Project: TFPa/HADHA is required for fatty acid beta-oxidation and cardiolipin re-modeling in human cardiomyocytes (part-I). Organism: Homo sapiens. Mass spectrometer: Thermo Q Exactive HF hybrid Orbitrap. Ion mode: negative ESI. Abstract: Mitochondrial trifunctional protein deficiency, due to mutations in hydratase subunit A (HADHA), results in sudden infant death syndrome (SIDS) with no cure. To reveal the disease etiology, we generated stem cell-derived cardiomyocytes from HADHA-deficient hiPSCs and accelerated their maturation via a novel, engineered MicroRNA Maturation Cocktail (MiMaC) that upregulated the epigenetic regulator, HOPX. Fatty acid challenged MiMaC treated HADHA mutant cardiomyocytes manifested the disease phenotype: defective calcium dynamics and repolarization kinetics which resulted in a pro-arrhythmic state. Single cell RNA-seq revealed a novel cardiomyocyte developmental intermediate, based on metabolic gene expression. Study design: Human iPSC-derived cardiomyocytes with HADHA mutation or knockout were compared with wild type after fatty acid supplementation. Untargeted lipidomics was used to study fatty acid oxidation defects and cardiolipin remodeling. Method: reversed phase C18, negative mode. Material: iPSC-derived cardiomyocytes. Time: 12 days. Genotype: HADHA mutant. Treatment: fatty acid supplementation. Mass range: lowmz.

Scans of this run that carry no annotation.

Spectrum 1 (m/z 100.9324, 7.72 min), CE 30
Ion m/z  I(rel) (%)
99.925  74
100.932  100

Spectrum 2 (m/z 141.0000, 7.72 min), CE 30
Ion m/z  I(rel) (%)
94.430  84
100.693  100
122.684  94
130.293  94

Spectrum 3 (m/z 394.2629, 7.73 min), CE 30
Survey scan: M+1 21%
Ion m/z  I(rel) (%)
111.954  82
138.895  82
141.828  85
208.841  77
304.269  100
376.139  80

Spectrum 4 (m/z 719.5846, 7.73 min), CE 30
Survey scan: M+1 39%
Ion m/z  I(rel) (%)
117.103  17
385.855  20
386.731  18
410.165  17
468.372  17
605.266  18
627.522  29
629.237  21
629.525  100

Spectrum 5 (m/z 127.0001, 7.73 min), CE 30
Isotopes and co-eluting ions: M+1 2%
Ion m/z  I(rel) (%)
73.195  92
80.517  100
83.671  92
88.625  93
115.851  94

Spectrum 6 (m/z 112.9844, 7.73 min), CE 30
Ion m/z  I(rel) (%)
72.217  96
80.605  100
83.340  90
92.437  93
97.751  88
104.245  95

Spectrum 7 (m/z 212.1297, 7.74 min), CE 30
Ion m/z  I(rel) (%)
92.049  28
136.043  23
141.000  28
146.096  43
148.112  100
156.011  24

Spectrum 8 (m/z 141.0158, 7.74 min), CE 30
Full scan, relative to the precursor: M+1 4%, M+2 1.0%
Ion m/z  I(rel) (%)
88.327  75
95.061  72
114.009  100
124.653  76
141.019  88

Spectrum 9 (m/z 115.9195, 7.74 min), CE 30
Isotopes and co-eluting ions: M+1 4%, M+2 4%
Ion m/z  I(rel) (%)
71.001  6
89.013  35
99.925  25
115.920  100

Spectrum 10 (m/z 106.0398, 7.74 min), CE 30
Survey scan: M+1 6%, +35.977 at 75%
Ion m/z  I(rel) (%)
79.029  3
80.043  3
80.875  2
98.957  3
106.040  100

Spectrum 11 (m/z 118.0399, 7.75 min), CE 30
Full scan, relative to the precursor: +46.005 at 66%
Ion m/z  I(rel) (%)
91.029  51
100.925  15
118.040  100

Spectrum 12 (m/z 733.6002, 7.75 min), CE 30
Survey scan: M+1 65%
Ion m/z  I(rel) (%)
118.697  28
141.624  24
217.549  100
573.101  38

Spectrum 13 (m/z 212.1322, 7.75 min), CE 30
Ion m/z  I(rel) (%)
92.049  29
134.027  5
136.043  21
141.000  32
146.097  44
148.112  100
156.012  21

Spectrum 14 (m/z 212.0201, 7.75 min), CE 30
Ion m/z  I(rel) (%)
92.049  32
136.043  19
141.001  30
146.097  47
148.112  100
156.012  18

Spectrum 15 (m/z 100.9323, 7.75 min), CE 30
Ion m/z  I(rel) (%)
72.890  1
81.022  1
100.932  100

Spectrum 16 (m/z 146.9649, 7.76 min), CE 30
Ion m/z  I(rel) (%)
119.189  100
129.489  100

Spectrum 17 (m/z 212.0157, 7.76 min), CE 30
Ion m/z  I(rel) (%)
92.049  26
136.043  23
141.001  29
146.096  38
148.112  100
156.011  21

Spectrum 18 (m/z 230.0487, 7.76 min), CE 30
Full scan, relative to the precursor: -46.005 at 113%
Ion m/z  I(rel) (%)
123.547  20
154.173  24
217.945  100

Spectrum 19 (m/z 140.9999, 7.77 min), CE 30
Ion m/z  I(rel) (%)
73.917  91
78.933  83
79.066  94
86.870  79
96.097  85
105.083  88
124.892  100
138.157  94

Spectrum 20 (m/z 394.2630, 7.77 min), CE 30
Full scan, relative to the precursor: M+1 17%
Ion m/z  I(rel) (%)
218.045  92
218.067  100
271.028  56
272.105  51
326.187  67

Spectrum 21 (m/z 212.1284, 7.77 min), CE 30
Ion m/z  I(rel) (%)
92.049  27
134.027  6
136.043  23
141.000  31
146.096  44
148.112  100
156.011  20

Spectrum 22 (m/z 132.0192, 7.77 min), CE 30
Ion m/z  I(rel) (%)
77.013  100
91.029  97

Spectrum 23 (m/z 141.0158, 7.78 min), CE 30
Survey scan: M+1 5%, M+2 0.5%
Ion m/z  I(rel) (%)
118.699  89
128.576  100

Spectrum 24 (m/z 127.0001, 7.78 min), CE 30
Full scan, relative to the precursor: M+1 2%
Ion m/z  I(rel) (%)
79.180  91
122.973  100

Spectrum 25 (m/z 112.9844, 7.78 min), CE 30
Ion m/z  I(rel) (%)
72.495  100

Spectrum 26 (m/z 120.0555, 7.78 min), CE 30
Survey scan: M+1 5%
Ion m/z  I(rel) (%)
84.425  6
85.810  6
117.045  6
120.055  100

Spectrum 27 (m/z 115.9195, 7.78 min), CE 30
Ion m/z  I(rel) (%)
89.013  53
99.925  27
115.920  100

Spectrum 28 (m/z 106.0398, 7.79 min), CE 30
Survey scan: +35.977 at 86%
Ion m/z  I(rel) (%)
106.040  100

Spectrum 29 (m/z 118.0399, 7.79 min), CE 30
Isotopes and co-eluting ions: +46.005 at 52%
Ion m/z  I(rel) (%)
91.029  43
118.040  100

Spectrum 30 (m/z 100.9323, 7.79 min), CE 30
Ion m/z  I(rel) (%)
99.925  76
100.932  100

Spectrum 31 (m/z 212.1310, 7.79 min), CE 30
Ion m/z  I(rel) (%)
92.049  29
136.043  20
141.000  27
146.096  46
148.112  100
156.012  20

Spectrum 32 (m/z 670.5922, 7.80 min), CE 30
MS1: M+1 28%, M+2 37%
Ion m/z  I(rel) (%)
80.193  51
97.398  56
121.264  51
220.693  100
318.037  62
406.558  63
647.160  63

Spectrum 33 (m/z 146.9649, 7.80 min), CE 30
Ion m/z  I(rel) (%)
78.064  77
78.932  81
86.021  86
87.884  100
89.886  84
93.018  88
95.926  71
111.127  83
123.034  67
124.145  73

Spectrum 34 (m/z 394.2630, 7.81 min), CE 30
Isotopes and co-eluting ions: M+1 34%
Ion m/z  I(rel) (%)
113.435  23
121.755  23
130.526  23
180.805  23
184.546  22
217.564  100

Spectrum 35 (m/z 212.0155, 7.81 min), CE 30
Ion m/z  I(rel) (%)
92.049  30
136.042  23
141.000  29
146.096  42
148.112  100
156.011  22

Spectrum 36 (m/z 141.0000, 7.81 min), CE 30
Ion m/z  I(rel) (%)
72.822  98
78.842  96
99.498  100

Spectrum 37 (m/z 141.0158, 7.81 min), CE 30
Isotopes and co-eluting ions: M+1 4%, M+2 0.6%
Ion m/z  I(rel) (%)
88.240  21
93.113  23
141.019  100

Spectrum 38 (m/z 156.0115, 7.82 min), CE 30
Ion m/z  I(rel) (%)
78.972  2
79.980  1
92.049  40
129.045  4
156.012  100

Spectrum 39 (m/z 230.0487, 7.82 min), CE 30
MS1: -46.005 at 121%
Ion m/z  I(rel) (%)
73.700  55
77.783  47
116.302  47
121.802  45
125.767  56
218.424  100

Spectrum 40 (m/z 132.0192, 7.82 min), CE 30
Ion m/z  I(rel) (%)
77.013  100
77.094  22
91.029  43

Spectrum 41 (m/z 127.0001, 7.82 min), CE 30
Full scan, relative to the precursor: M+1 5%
Ion m/z  I(rel) (%)
83.524  75
100.854  88
112.692  100

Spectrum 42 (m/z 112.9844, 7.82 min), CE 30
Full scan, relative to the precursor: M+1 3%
Ion m/z  I(rel) (%)
110.564  93
112.986  100

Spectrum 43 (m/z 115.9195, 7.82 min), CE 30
Ion m/z  I(rel) (%)
89.013  50
99.925  29
115.919  100

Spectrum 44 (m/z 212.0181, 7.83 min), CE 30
Ion m/z  I(rel) (%)
92.049  31
136.043  19
141.000  31
146.097  46
148.112  100
156.011  18

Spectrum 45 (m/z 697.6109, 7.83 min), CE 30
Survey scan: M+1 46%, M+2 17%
Ion m/z  I(rel) (%)
174.062  66
220.186  89
488.335  85
505.320  100
638.730  75

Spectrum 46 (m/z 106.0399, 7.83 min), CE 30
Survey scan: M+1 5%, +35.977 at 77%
Ion m/z  I(rel) (%)
70.335  3
71.674  3
99.271  3
106.040  100

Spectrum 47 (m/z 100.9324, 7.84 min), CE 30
Ion m/z  I(rel) (%)
99.925  72
100.932  100

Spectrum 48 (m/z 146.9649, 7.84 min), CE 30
Ion m/z  I(rel) (%)
80.005  75
116.451  100
125.449  68
137.517  60

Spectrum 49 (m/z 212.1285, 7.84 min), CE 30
Ion m/z  I(rel) (%)
92.049  28
134.027  6
136.043  21
141.000  33
146.097  46
148.112  100
156.011  22

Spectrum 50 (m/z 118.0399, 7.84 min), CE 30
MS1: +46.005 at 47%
Ion m/z  I(rel) (%)
91.029  56
100.925  21
118.040  100

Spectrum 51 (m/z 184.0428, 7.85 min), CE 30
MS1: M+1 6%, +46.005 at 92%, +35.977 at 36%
Ion m/z  I(rel) (%)
76.969  6
94.979  3
102.099  1
157.051  2
166.032  14
182.028  3
184.043  100

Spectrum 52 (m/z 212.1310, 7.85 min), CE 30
Ion m/z  I(rel) (%)
92.049  30
136.043  21
141.000  28
146.097  48
148.112  100
156.012  21

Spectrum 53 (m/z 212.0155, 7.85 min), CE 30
Ion m/z  I(rel) (%)
92.049  27
134.027  6
136.043  22
141.000  27
146.097  42
148.112  100
156.012  19
212.012  7

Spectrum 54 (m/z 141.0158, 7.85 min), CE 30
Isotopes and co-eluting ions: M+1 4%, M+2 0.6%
Ion m/z  I(rel) (%)
72.585  75
78.212  94
100.472  80
120.775  100
127.715  86

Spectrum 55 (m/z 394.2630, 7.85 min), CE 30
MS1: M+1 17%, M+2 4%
Ion m/z  I(rel) (%)
77.044  99
187.896  94
242.201  100
298.935  89

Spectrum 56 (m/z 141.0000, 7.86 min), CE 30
Ion m/z  I(rel) (%)
70.210  82
85.597  90
99.365  100
114.009  93
116.202  86

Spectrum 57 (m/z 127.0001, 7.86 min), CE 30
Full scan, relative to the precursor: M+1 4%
Ion m/z  I(rel) (%)
74.745  99
114.673  100

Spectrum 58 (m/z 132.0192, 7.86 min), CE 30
Ion m/z  I(rel) (%)
77.013  100
91.029  94
99.104  42
109.978  43

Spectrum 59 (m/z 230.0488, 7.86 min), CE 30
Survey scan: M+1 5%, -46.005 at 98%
Ion m/z  I(rel) (%)
89.230  25
101.449  22
128.785  26
141.162  22
154.371  22
184.043  29
217.974  100

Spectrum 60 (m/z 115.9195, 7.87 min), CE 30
Ion m/z  I(rel) (%)
89.013  42
99.925  9
115.920  100
